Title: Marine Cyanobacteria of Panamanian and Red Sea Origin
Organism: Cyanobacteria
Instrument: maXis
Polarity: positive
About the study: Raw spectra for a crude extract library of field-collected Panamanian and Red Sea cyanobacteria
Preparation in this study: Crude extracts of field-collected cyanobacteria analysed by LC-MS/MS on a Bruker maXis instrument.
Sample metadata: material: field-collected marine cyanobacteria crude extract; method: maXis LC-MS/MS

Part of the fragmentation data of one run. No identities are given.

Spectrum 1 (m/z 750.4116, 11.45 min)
mz <- c(693.349, 709.383, 710.385, 711.382, 712.384, 713.384)
intensity <- c(3, 100, 44, 53, 17, 3)

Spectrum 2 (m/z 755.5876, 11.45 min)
mz <- c(257.227, 574.519, 575.523, 695.351, 696.351, 709.383, 710.384, 711.381, 712.382, 713.385, 714.388, 736.571, 737.579)
intensity <- c(2, 7, 2, 5, 3, 2, 29, 100, 60, 16, 2, 4, 2)

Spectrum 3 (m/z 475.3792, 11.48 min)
mz <- c(105.053, 117.069, 129.095, 131.087, 135.085, 144.095, 145.100, 152.080, 159.117, 161.096, 162.101, 177.089, 177.126, 184.085, 219.137, 220.139, 459.279, 472.491, 473.351, 473.411, 473.489, 475.380)
intensity <- c(8, 9, 7, 7, 6, 12, 8, 7, 8, 10, 7, 5, 6, 5, 55, 13, 5, 24, 17, 12, 22, 100)

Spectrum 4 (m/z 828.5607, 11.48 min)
mz <- c(184.074, 282.153, 288.159, 300.161, 302.179, 328.151, 329.156, 334.168, 346.161, 374.165, 400.241, 647.500, 658.423, 717.413, 768.535, 769.543, 770.564, 771.552, 825.473, 825.576, 826.662, 828.559)
intensity <- c(8, 11, 14, 9, 9, 11, 9, 20, 11, 10, 8, 8, 9, 8, 23, 8, 15, 9, 8, 8, 11, 100)

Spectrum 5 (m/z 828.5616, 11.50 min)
mz <- c(288.155, 295.119, 306.174, 313.184, 332.154, 334.168, 335.164, 374.158, 376.169, 392.178, 486.272, 553.387, 656.413, 716.435, 718.447, 768.540, 770.549, 771.565, 825.553, 825.596, 826.615, 828.558)
intensity <- c(7, 8, 5, 10, 6, 17, 10, 14, 5, 6, 5, 9, 6, 9, 8, 19, 23, 12, 6, 6, 5, 100)

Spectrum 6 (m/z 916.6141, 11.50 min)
mz <- c(279.156, 296.164, 313.173, 321.134, 332.185, 342.175, 358.160, 360.182, 378.192, 380.191, 382.170, 420.198, 460.208, 745.447, 855.582, 856.590, 857.587, 860.619, 912.647, 913.589, 914.592, 916.609)
intensity <- c(6, 8, 6, 17, 11, 7, 6, 8, 14, 5, 7, 8, 6, 5, 7, 16, 6, 9, 7, 6, 58, 100)

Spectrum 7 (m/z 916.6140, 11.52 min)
mz <- c(174.136, 271.845, 296.160, 314.174, 321.131, 332.186, 333.193, 342.162, 358.160, 376.165, 400.174, 474.243, 565.962, 804.476, 854.572, 856.585, 857.592, 860.573, 912.659, 913.623, 914.589, 916.608)
intensity <- c(7, 9, 9, 12, 12, 12, 10, 8, 9, 8, 8, 9, 7, 8, 12, 20, 16, 10, 8, 10, 35, 100)

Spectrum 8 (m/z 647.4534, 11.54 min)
mz <- c(147.115, 175.039, 190.124, 193.052, 211.059, 229.068, 235.057, 276.162, 286.142, 291.115, 292.120, 322.163, 347.178, 348.184, 423.198, 441.291, 475.300, 535.323, 536.326, 587.429, 645.493, 647.451)
intensity <- c(3, 3, 3, 3, 7, 3, 2, 3, 4, 3, 3, 4, 5, 4, 8, 5, 2, 22, 8, 2, 5, 100)

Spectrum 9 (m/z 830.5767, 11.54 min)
mz <- c(270.148, 277.105, 288.158, 295.118, 306.165, 316.155, 334.165, 352.173, 356.150, 657.414, 658.426, 659.433, 716.443, 717.440, 718.442, 768.539, 769.534, 770.547, 771.555, 773.509, 828.556, 830.575)
intensity <- c(9, 9, 14, 14, 7, 10, 16, 9, 9, 6, 7, 7, 6, 5, 8, 9, 7, 12, 7, 6, 78, 100)

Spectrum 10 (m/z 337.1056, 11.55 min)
mz <- c(182.154, 225.209, 334.333, 335.176, 335.254, 335.294, 337.106)
intensity <- c(7, 7, 7, 11, 11, 8, 100)

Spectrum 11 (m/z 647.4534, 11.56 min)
mz <- c(147.115, 190.122, 211.061, 229.068, 255.074, 286.145, 347.174, 349.128, 350.160, 405.191, 423.200, 424.199, 441.291, 461.249, 479.267, 480.258, 535.326, 536.331, 537.330, 591.382, 645.484, 647.453)
intensity <- c(1, 1, 1, 1, 1, 2, 2, 1, 2, 1, 4, 1, 2, 1, 1, 1, 15, 8, 2, 1, 2, 100)

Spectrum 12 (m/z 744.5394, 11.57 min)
mz <- c(122.097, 233.076, 234.151, 251.090, 262.251, 414.437, 460.274, 518.271, 520.295, 630.395, 631.413, 632.414, 653.307, 693.358, 709.382, 710.389, 725.575, 741.626, 742.524, 744.539)
intensity <- c(2, 3, 2, 5, 3, 2, 3, 2, 3, 3, 3, 4, 3, 6, 100, 3, 2, 4, 14, 35)

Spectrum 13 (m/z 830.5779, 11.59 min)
mz <- c(270.148, 277.107, 288.157, 295.119, 314.137, 316.150, 334.162, 335.170, 374.162, 598.406, 658.431, 659.426, 692.546, 710.530, 716.421, 718.442, 720.445, 764.582, 770.555, 771.560, 828.557, 830.574)
intensity <- c(6, 5, 12, 8, 4, 4, 19, 4, 5, 6, 6, 10, 5, 7, 4, 6, 6, 4, 15, 12, 13, 100)

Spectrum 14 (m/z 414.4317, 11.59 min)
mz <- c(275.210, 297.169, 323.782, 395.017, 414.430)
intensity <- c(4, 4, 5, 4, 100)

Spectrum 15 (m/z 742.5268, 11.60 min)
mz <- c(161.099, 205.085, 233.079, 234.152, 251.091, 262.253, 269.104, 290.134, 306.131, 381.223, 553.376, 574.331, 575.354, 630.395, 631.408, 632.411, 633.416, 687.474, 724.572, 739.609, 739.662, 742.522)
intensity <- c(7, 14, 16, 9, 47, 9, 8, 9, 6, 6, 9, 7, 16, 14, 9, 15, 7, 16, 7, 11, 7, 100)

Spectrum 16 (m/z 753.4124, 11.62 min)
mz <- c(653.312, 655.319, 693.352, 694.351, 695.354, 709.379, 710.383, 711.380, 712.382, 713.384, 714.393, 749.510, 750.518, 751.529)
intensity <- c(3, 2, 6, 5, 5, 100, 69, 90, 49, 6, 2, 3, 4, 2)

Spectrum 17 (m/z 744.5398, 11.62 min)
mz <- c(205.085, 223.098, 233.080, 251.092, 252.094, 269.103, 308.155, 317.167, 463.229, 572.395, 575.357, 576.358, 630.396, 631.399, 632.412, 635.376, 684.512, 687.482, 693.355, 709.381, 742.523, 744.537)
intensity <- c(38, 9, 27, 100, 12, 16, 8, 8, 12, 11, 29, 8, 13, 8, 9, 16, 15, 30, 12, 68, 38, 64)

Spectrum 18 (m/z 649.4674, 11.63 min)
mz <- c(121.065, 147.117, 149.061, 167.070, 195.067, 213.076, 214.077, 305.171, 337.101, 423.200, 424.197, 425.212, 477.318, 478.316, 535.322, 536.321, 537.339, 589.447, 590.441, 646.493, 647.453, 649.463)
intensity <- c(4, 3, 4, 5, 6, 27, 5, 5, 3, 9, 3, 9, 7, 5, 14, 4, 7, 8, 6, 4, 47, 100)

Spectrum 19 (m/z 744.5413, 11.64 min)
mz <- c(205.086, 223.098, 233.080, 251.092, 252.096, 269.102, 270.102, 308.148, 463.230, 515.334, 572.392, 575.353, 576.356, 632.417, 635.376, 684.516, 685.521, 687.480, 688.484, 709.381, 742.521, 744.539)
intensity <- c(24, 10, 20, 100, 15, 58, 11, 9, 14, 9, 12, 32, 9, 7, 20, 12, 7, 28, 18, 42, 33, 90)

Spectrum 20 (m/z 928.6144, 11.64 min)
mz <- c(92.114, 212.120, 217.129, 288.133, 321.184, 326.174, 344.183, 345.205, 354.174, 372.179, 390.188, 391.194, 408.198, 696.456, 756.455, 764.549, 809.573, 817.479, 833.120, 868.586, 869.586, 928.610)
intensity <- c(6, 6, 5, 6, 5, 11, 10, 8, 15, 21, 12, 10, 6, 6, 7, 6, 6, 6, 6, 23, 13, 100)

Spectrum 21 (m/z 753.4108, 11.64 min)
mz <- c(190.096, 239.099, 251.095, 281.052, 299.060, 325.092, 381.161, 653.313, 654.323, 655.315, 689.486, 693.353, 694.346, 709.379, 710.383, 711.379, 712.383, 713.388, 749.515, 750.398, 750.517, 751.507)
intensity <- c(2, 3, 3, 3, 4, 2, 3, 3, 3, 3, 2, 8, 5, 100, 78, 82, 33, 9, 7, 3, 10, 3)

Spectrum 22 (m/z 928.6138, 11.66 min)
mz <- c(308.165, 326.173, 327.176, 344.185, 345.189, 346.200, 354.169, 372.183, 373.185, 390.190, 391.199, 428.449, 756.465, 765.543, 808.581, 809.558, 816.486, 848.628, 868.590, 869.604, 925.629, 928.613)
intensity <- c(7, 8, 4, 10, 4, 6, 7, 11, 8, 16, 8, 4, 7, 4, 5, 5, 4, 4, 13, 5, 5, 100)

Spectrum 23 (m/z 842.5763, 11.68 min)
mz <- c(122.097, 255.153, 272.171, 282.147, 291.114, 300.162, 318.171, 328.153, 346.163, 347.170, 351.114, 364.174, 498.275, 559.298, 588.357, 670.426, 782.556, 783.553, 784.574, 839.616, 840.587, 842.575)
intensity <- c(12, 6, 10, 9, 6, 10, 5, 5, 27, 6, 7, 10, 6, 5, 5, 15, 14, 8, 6, 10, 7, 100)

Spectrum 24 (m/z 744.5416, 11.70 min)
mz <- c(205.087, 223.099, 233.081, 251.092, 252.095, 262.146, 269.102, 290.137, 308.149, 572.394, 573.396, 575.353, 632.411, 633.416, 635.378, 684.517, 685.522, 687.483, 688.476, 709.378, 742.524, 744.539)
intensity <- c(5, 4, 5, 30, 4, 6, 12, 5, 15, 9, 8, 6, 10, 4, 4, 12, 8, 9, 4, 4, 18, 100)

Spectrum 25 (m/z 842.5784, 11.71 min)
mz <- c(227.142, 254.156, 273.151, 282.149, 300.159, 301.162, 318.169, 319.175, 328.156, 346.164, 347.166, 364.173, 558.304, 610.406, 670.425, 730.458, 731.462, 782.556, 783.558, 784.574, 840.614, 842.576)
intensity <- c(3, 5, 3, 7, 8, 4, 12, 5, 5, 25, 6, 5, 4, 3, 8, 4, 3, 11, 8, 3, 4, 100)

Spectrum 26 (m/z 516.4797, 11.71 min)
mz <- c(176.152, 186.081, 204.141, 254.261, 260.242, 463.281, 490.239, 491.247, 492.265, 501.262, 504.248, 513.410, 513.529, 514.389)
intensity <- c(26, 25, 20, 25, 41, 32, 100, 52, 16, 26, 21, 30, 17, 19)

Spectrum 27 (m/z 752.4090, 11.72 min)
mz <- c(205.085, 233.077, 251.095, 252.096, 253.096, 269.108, 271.113, 296.179, 378.281, 533.319, 695.341, 707.352, 709.380, 710.384, 711.378, 712.383, 748.504, 748.623, 749.509, 749.632, 750.509, 750.638)
intensity <- c(15, 11, 14, 17, 7, 8, 7, 9, 7, 7, 7, 6, 100, 56, 76, 23, 54, 13, 47, 7, 22, 13)

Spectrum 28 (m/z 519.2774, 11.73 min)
mz <- c(142.946, 177.166, 392.704, 419.227, 463.287, 473.235, 475.220, 488.244, 489.233, 490.236, 491.242, 491.306, 492.261, 501.268, 503.258, 503.310, 504.243, 505.254, 516.391, 517.248, 517.370, 519.275)
intensity <- c(1, 1, 1, 1, 4, 1, 2, 1, 2, 9, 9, 2, 2, 1, 2, 1, 1, 2, 1, 2, 6, 100)

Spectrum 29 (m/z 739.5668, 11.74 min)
mz <- c(216.098, 233.077, 251.089, 262.144, 280.162, 290.142, 308.150, 460.282, 502.269, 518.274, 520.289, 550.413, 572.387, 575.431, 576.429, 630.394, 632.410, 684.515, 736.566, 737.495, 737.589, 739.560)
intensity <- c(28, 24, 88, 26, 22, 22, 47, 27, 22, 22, 26, 22, 24, 74, 25, 53, 57, 67, 29, 26, 22, 100)

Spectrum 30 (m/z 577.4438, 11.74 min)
mz <- c(98.880, 146.105, 225.072, 295.185, 403.276, 536.233, 537.309, 557.531, 560.507, 574.423, 574.488, 574.581, 574.899, 575.381, 575.425, 577.444)
intensity <- c(9, 10, 7, 14, 6, 12, 12, 6, 6, 9, 8, 8, 6, 16, 23, 100)

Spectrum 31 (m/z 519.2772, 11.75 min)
mz <- c(389.322, 461.230, 462.252, 463.274, 463.328, 464.283, 473.202, 475.199, 487.216, 488.220, 489.219, 490.237, 491.243, 501.254, 502.227, 504.239, 516.201, 517.259, 517.370, 517.464, 517.538, 519.274)
intensity <- c(3, 4, 3, 5, 3, 3, 4, 4, 3, 18, 10, 26, 9, 3, 5, 5, 3, 86, 11, 4, 3, 100)

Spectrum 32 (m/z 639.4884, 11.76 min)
mz <- c(97.067, 133.065, 151.076, 161.057, 179.070, 180.073, 189.056, 190.130, 192.134, 197.076, 207.064, 225.075, 226.081, 243.083, 264.122, 282.134, 337.199, 355.211, 467.335, 468.338, 637.474, 639.493)
intensity <- c(5, 7, 21, 14, 54, 11, 10, 11, 6, 19, 15, 100, 22, 9, 10, 10, 9, 14, 25, 8, 7, 23)

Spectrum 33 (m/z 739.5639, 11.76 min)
mz <- c(149.131, 205.085, 234.142, 244.136, 251.092, 252.094, 262.143, 306.132, 308.147, 381.227, 391.277, 550.409, 553.374, 572.392, 575.432, 576.428, 632.412, 684.519, 736.533, 737.525, 737.589, 739.559)
intensity <- c(22, 30, 21, 21, 24, 22, 33, 20, 56, 46, 58, 22, 29, 38, 80, 21, 52, 25, 20, 24, 20, 100)

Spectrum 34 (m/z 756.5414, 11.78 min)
mz <- c(122.097, 165.056, 228.139, 246.147, 256.131, 274.142, 284.126, 292.153, 302.138, 320.149, 321.148, 322.151, 472.269, 584.387, 585.396, 644.410, 645.419, 696.515, 697.517, 711.378, 712.386, 756.537)
intensity <- c(6, 5, 3, 4, 3, 8, 5, 8, 9, 27, 5, 3, 5, 14, 5, 10, 5, 8, 8, 7, 4, 100)

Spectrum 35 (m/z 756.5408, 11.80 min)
mz <- c(150.092, 228.139, 246.147, 256.134, 257.136, 274.144, 292.154, 302.138, 317.170, 320.149, 321.152, 472.269, 473.269, 532.292, 584.392, 585.394, 644.410, 645.418, 647.452, 696.516, 697.518, 756.539)
intensity <- c(2, 2, 5, 5, 2, 5, 4, 6, 3, 17, 6, 5, 2, 2, 10, 3, 5, 3, 2, 12, 6, 100)

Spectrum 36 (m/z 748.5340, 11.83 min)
mz <- c(228.082, 228.139, 233.082, 251.091, 256.132, 274.145, 302.138, 312.153, 320.150, 442.273, 562.413, 576.393, 666.526, 687.481, 688.506, 689.533, 709.378, 710.382, 711.385, 745.527, 746.543, 748.532)
intensity <- c(12, 12, 14, 10, 13, 11, 12, 9, 32, 11, 13, 22, 12, 15, 42, 10, 48, 28, 23, 11, 12, 100)

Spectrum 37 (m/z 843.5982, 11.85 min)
mz <- c(182.085, 184.075, 272.166, 282.150, 300.163, 318.165, 323.158, 328.158, 346.165, 347.174, 364.183, 407.312, 478.293, 558.311, 610.418, 677.492, 731.548, 761.591, 782.563, 783.582, 839.501, 843.597)
intensity <- c(8, 12, 9, 9, 15, 10, 9, 13, 22, 10, 9, 12, 9, 9, 8, 10, 10, 12, 24, 18, 9, 100)

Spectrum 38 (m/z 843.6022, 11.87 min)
mz <- c(214.083, 226.153, 237.177, 273.181, 288.065, 300.158, 310.138, 323.164, 328.148, 346.165, 364.176, 649.483, 650.475, 670.420, 672.475, 761.604, 762.610, 766.600, 782.560, 783.580, 784.579, 843.600)
intensity <- c(9, 9, 7, 7, 7, 13, 9, 10, 10, 33, 8, 10, 6, 7, 8, 12, 8, 8, 19, 25, 9, 100)

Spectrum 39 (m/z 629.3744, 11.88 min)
mz <- c(178.948, 199.955, 293.294, 333.209, 358.352, 598.458, 627.503, 629.372)
intensity <- c(7, 7, 7, 5, 6, 7, 8, 100)

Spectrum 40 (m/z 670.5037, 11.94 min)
mz <- c(147.083, 177.087, 311.309, 316.114, 334.121, 393.289, 428.246, 446.250, 447.257, 497.385, 558.382, 559.383, 590.405, 670.502)
intensity <- c(4, 6, 4, 4, 8, 4, 8, 11, 7, 3, 29, 7, 4, 100)

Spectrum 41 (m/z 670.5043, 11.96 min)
mz <- c(174.127, 239.091, 276.131, 309.202, 316.117, 334.128, 335.136, 428.241, 429.250, 446.254, 447.256, 510.315, 558.377, 559.381, 560.384, 561.378, 615.454, 668.490, 668.574, 668.644, 668.702, 670.502)
intensity <- c(1, 2, 1, 1, 2, 6, 3, 5, 2, 22, 3, 1, 30, 15, 1, 1, 1, 1, 1, 2, 1, 100)

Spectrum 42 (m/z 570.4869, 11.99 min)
mz <- c(109.062, 125.057, 153.052, 181.049, 182.050, 199.062, 201.060, 311.185, 312.187, 423.300, 424.328, 463.300, 485.363, 515.403, 549.523, 553.450, 568.568, 570.486)
intensity <- c(26, 23, 26, 44, 18, 80, 12, 24, 14, 17, 14, 32, 12, 11, 19, 19, 11, 100)

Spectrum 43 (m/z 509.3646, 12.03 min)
mz <- c(142.940, 167.040, 254.246, 507.327, 509.365)
intensity <- c(5, 7, 7, 10, 100)

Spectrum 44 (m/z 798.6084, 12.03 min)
mz <- c(164.921, 294.272, 795.097, 795.539, 795.581, 796.107, 796.520, 796.594, 796.709, 797.101, 798.609)
intensity <- c(6, 4, 6, 9, 9, 6, 5, 18, 5, 15, 100)

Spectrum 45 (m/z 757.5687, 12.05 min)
mz <- c(307.213, 355.065, 357.084, 371.096, 403.258, 431.255, 500.391, 510.368, 515.315, 515.383, 516.371, 544.357, 645.430, 646.439, 647.434, 649.384, 713.380, 757.572)
intensity <- c(7, 9, 10, 9, 8, 16, 6, 5, 10, 12, 8, 9, 12, 11, 6, 6, 7, 100)

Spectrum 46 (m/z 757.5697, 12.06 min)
mz <- c(199.151, 223.071, 258.225, 261.125, 267.001, 281.049, 285.003, 320.149, 371.102, 403.267, 431.250, 515.380, 516.386, 645.441, 646.448, 687.491, 712.389, 754.507, 754.623, 755.571, 756.043, 757.570)
intensity <- c(7, 6, 6, 9, 5, 6, 9, 8, 5, 9, 11, 18, 10, 19, 5, 6, 5, 8, 5, 7, 6, 100)

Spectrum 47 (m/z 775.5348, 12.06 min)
mz <- c(184.072, 264.269, 265.280, 282.278, 391.260, 481.386, 482.796, 493.266, 551.291, 596.566, 614.568, 615.566, 663.412, 664.406, 665.407, 665.446, 715.498, 771.600, 772.667, 773.395, 773.493, 775.534)
intensity <- c(5, 6, 7, 7, 5, 11, 8, 5, 5, 15, 17, 13, 23, 17, 9, 8, 5, 10, 7, 8, 8, 100)

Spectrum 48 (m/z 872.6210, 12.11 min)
mz <- c(259.099, 292.195, 295.112, 323.110, 324.121, 362.155, 379.181, 420.202, 681.474, 704.435, 760.502, 761.511, 812.587, 813.603, 815.562, 816.565, 817.568, 869.584, 869.635, 870.141, 870.608, 872.621)
intensity <- c(7, 8, 7, 21, 11, 10, 11, 7, 9, 8, 8, 10, 10, 15, 16, 12, 9, 20, 16, 16, 33, 100)

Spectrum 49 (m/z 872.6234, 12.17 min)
mz <- c(259.094, 277.106, 287.092, 305.104, 323.113, 324.111, 360.162, 700.466, 703.432, 704.436, 755.542, 760.490, 763.451, 812.597, 813.602, 815.558, 816.558, 869.638, 870.142, 870.609, 870.724, 872.621)
intensity <- c(18, 19, 13, 45, 89, 9, 9, 12, 10, 11, 12, 10, 15, 13, 12, 29, 13, 17, 26, 28, 10, 100)

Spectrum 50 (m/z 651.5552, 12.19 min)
mz <- c(164.918, 337.107, 346.723, 609.298, 611.268, 648.416, 648.902, 649.446, 649.912, 651.552)
intensity <- c(8, 6, 8, 7, 7, 11, 7, 23, 9, 100)

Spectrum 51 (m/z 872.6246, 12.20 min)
mz <- c(231.100, 241.085, 259.096, 261.112, 277.108, 279.129, 287.091, 305.103, 306.109, 323.113, 324.117, 362.158, 703.444, 755.546, 761.484, 812.601, 815.562, 816.570, 869.644, 870.149, 870.609, 872.620)
intensity <- c(14, 10, 31, 13, 25, 9, 14, 42, 10, 59, 17, 15, 12, 11, 10, 16, 36, 19, 13, 15, 27, 100)

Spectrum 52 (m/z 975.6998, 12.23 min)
mz <- c(197.091, 259.102, 267.160, 287.093, 305.102, 316.095, 351.107, 352.107, 369.112, 453.259, 501.319, 644.460, 799.537, 801.546, 911.656, 913.677, 914.693, 970.671, 971.658, 972.669, 973.693, 975.702)
intensity <- c(5, 4, 4, 6, 11, 9, 14, 7, 4, 4, 5, 4, 4, 11, 5, 10, 6, 4, 29, 11, 100, 36)

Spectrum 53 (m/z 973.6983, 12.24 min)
mz <- c(305.105, 307.112, 315.086, 326.175, 333.096, 351.108, 352.113, 354.167, 400.172, 418.186, 419.194, 445.260, 798.515, 804.575, 861.569, 910.634, 911.636, 913.665, 914.680, 970.659, 971.659, 973.693)
intensity <- c(8, 5, 5, 5, 9, 17, 13, 12, 11, 16, 7, 5, 5, 6, 5, 5, 12, 10, 9, 61, 47, 100)

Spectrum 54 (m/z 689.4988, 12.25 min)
mz <- c(181.096, 195.067, 313.135, 353.127, 447.228, 465.251, 466.253, 575.423, 577.369, 578.376, 579.379, 620.521, 685.449, 686.442, 686.528, 686.569, 687.440, 687.518, 687.751, 689.500)
intensity <- c(6, 6, 6, 5, 6, 21, 6, 4, 21, 6, 5, 10, 5, 7, 4, 4, 4, 27, 10, 100)

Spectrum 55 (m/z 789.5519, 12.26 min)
mz <- c(189.089, 206.084, 207.108, 235.096, 279.084, 307.216, 450.207, 505.282, 548.389, 549.399, 565.296, 617.394, 674.464, 677.417, 678.430, 679.426, 729.521, 785.566, 786.591, 787.508, 787.587, 789.547)
intensity <- c(4, 5, 5, 7, 6, 4, 3, 7, 4, 3, 6, 8, 5, 15, 7, 5, 4, 5, 20, 5, 11, 100)

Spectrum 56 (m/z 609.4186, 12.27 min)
mz <- c(177.064, 211.168, 369.218, 441.226, 442.242, 449.249, 525.292, 606.404, 606.441, 607.365, 607.789, 609.415)
intensity <- c(2, 1, 1, 2, 1, 1, 2, 1, 2, 1, 1, 100)

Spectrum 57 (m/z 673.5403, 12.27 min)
mz <- c(375.248, 608.529, 645.536, 646.552, 668.371, 670.635, 671.399, 671.456, 671.503, 671.549, 673.538)
intensity <- c(6, 2, 6, 3, 3, 3, 2, 5, 3, 3, 100)

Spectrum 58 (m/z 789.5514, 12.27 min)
mz <- c(235.098, 251.088, 279.087, 280.088, 291.149, 305.174, 347.221, 505.276, 562.336, 565.296, 617.402, 618.403, 674.456, 675.453, 677.423, 678.434, 730.518, 731.531, 786.581, 786.686, 787.586, 789.547)
intensity <- c(3, 3, 11, 4, 3, 3, 4, 4, 3, 5, 7, 3, 6, 3, 22, 6, 4, 3, 11, 3, 15, 100)

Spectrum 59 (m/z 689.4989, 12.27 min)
mz <- c(353.127, 391.161, 465.248, 466.241, 575.432, 577.373, 578.376, 579.388, 648.369, 668.544, 685.551, 686.541, 687.460, 687.511, 687.542, 689.498)
intensity <- c(5, 5, 10, 7, 4, 30, 6, 3, 3, 3, 3, 4, 5, 16, 11, 100)

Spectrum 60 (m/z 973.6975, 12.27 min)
mz <- c(277.095, 287.087, 323.112, 333.095, 334.117, 337.165, 351.106, 353.107, 355.180, 400.175, 418.183, 419.182, 445.254, 858.564, 858.608, 861.579, 910.639, 911.632, 913.673, 970.659, 971.666, 973.694)
intensity <- c(5, 8, 4, 10, 8, 4, 24, 5, 4, 4, 11, 5, 10, 8, 4, 7, 7, 16, 14, 57, 40, 100)

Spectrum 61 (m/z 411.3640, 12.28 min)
mz <- c(107.045, 107.083, 133.102, 161.097, 163.110, 175.113, 183.114, 201.128, 271.205, 275.270, 301.147, 411.362)
intensity <- c(5, 5, 5, 4, 7, 4, 5, 5, 6, 4, 4, 100)

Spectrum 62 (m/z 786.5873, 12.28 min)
mz <- c(177.090, 207.097, 235.095, 279.087, 280.093, 347.219, 505.282, 565.295, 596.422, 617.399, 672.445, 673.457, 674.459, 675.461, 677.421, 678.419, 729.525, 730.527, 733.494, 783.554, 784.573, 786.582)
intensity <- c(10, 11, 22, 29, 9, 11, 11, 13, 11, 11, 9, 9, 19, 10, 40, 9, 13, 9, 9, 11, 28, 100)

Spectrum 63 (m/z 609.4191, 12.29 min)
mz <- c(369.210, 370.204, 441.230, 443.216, 607.524, 609.417)
intensity <- c(3, 1, 2, 1, 1, 100)
